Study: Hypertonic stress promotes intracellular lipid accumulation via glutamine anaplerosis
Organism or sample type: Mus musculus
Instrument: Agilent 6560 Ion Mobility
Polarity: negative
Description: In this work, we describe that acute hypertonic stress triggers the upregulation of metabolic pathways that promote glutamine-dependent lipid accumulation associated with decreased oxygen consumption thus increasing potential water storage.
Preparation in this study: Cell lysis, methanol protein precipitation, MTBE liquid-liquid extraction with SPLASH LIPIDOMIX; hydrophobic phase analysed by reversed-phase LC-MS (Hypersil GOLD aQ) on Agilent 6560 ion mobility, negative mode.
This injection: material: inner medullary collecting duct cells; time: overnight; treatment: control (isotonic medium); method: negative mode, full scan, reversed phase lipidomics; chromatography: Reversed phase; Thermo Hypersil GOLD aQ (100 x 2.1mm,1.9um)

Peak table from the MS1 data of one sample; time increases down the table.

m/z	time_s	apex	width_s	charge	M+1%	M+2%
285.0006	1294	1.5e4	261	-	-	-
239.0110	1294	7.7e3	13	-	-	-
419.0136	1295	1.5e4	87	-	-	-
1165.0769	1295	7.6e3	105	-	-	-
185.0816	1297	9.8e3	124	-	-	-
271.0178	1297	9.1e3	6	-	-	-
311.1690	1298	1.5e4	442	-	-	-
219.0036	1299	1.1e4	42	-	-	-
240.9912	1299	9.0e3	11	-	-	-
270.9997	1300	1.1e4	15	-	-	-
547.0250	1302	1.8e4	446	-	-	-
474.2852	1302	9.3e3	44	-	-	-
207.0046	1302	9.1e3	48	-	-	-
255.0028	1304	1.2e4	18	-	-	-
250.9946	1304	1.1e4	7	-	-	-
162.9977	1304	8.1e3	14	-	-	-
305.0204	1305	1.2e4	22	-	-	-
337.0277	1305	1.2e4	24	-	-	-
369.0341	1305	1.2e4	11	-	-	-
1089.0684	1305	9.6e3	383	-	-	-
297.0013	1306	1.4e4	92	-	-	-
705.0393	1308	1.4e4	212	-	-	-
337.0086	1308	1.4e4	15	-	-	-
231.0038	1308	1.3e4	211	-	-	-
266.9880	1308	1.2e4	14	-	-	-
162.9847	1308	1.0e4	8	-	-	-
241.0081	1309	1.5e4	35	-	-	-
304.9974	1309	1.4e4	22	-	-	-
242.9886	1311	1.6e4	16	-	-	-
270.9994	1312	1.0e4	8	-	-	-
377.0089	1313	1.4e4	68	-	-	-
243.0045	1314	9.8e3	16	-	-	-
271.0180	1314	9.1e3	9	-	-	-
305.0070	1315	1.2e4	10	-	-	-
178.9946	1316	8.5e3	52	-	-	-
294.9984	1317	1.3e4	14	-	-	-
266.9990	1317	1.3e4	13	-	-	-
251.0000	1318	1.3e4	5	-	-	-
185.0277	1318	1.2e4	379	-	-	-
357.1893	1319	8.3e3	37	-	-	-
